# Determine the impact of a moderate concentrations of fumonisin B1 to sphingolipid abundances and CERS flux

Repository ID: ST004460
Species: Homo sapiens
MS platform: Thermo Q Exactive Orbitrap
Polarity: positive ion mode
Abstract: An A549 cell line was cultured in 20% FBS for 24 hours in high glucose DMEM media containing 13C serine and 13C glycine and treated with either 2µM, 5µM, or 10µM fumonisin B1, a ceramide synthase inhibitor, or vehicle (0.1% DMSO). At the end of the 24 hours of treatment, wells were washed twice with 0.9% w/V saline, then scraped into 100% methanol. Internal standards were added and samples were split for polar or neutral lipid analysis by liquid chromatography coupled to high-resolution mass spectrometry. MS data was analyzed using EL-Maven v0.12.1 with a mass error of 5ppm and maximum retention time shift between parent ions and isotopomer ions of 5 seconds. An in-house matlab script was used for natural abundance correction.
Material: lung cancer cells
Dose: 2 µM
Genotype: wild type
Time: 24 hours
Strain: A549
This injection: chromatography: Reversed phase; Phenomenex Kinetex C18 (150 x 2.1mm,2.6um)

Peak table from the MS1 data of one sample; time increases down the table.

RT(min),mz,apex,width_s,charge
1.95,307.094,1.8e5,19,-
1.96,285.110,1.4e5,26,-
1.98,249.110,2.3e5,26,-
2.01,279.120,1.0e6,27,-
2.01,253.105,7.0e5,34,-
2.01,239.089,6.6e5,28,1
2.01,295.094,6.0e5,23,1
2.01,341.157,4.1e5,32,-
2.01,274.165,4.0e5,25,-
2.01,293.136,3.3e5,49,1
2.01,283.094,2.4e5,28,-
2.01,272.149,1.8e5,24,-
2.01,301.105,1.6e5,28,-
2.01,253.141,1.6e5,32,-
2.01,309.110,1.5e5,40,-
2.01,345.131,1.5e5,28,-
2.02,269.135,4.8e5,31,-
2.02,237.110,2.7e5,28,-
2.03,351.142,2.3e5,42,1
2.03,639.155,1.7e5,30,-
2.04,313.162,1.9e5,32,-
2.05,281.100,2.7e5,37,-
2.05,329.157,2.3e5,28,-
2.05,365.157,1.7e5,59,-
2.08,353.136,2.6e5,34,-
2.11,617.173,1.9e5,56,-
2.11,251.125,3.6e5,34,1
2.11,281.136,3.5e5,44,-
2.11,341.100,1.5e5,46,-
2.11,300.876,1.5e5,58,-
2.11,288.075,1.4e5,50,-
2.12,337.162,5.3e5,37,1
2.12,242.917,4.3e5,96,-
2.12,325.162,3.6e5,87,-
2.12,285.131,3.6e5,32,-
2.12,327.178,2.7e5,30,1
2.12,321.131,2.3e5,44,1
2.12,371.147,1.7e5,52,-
2.12,305.136,1.6e5,31,-
2.12,297.110,1.6e5,35,-
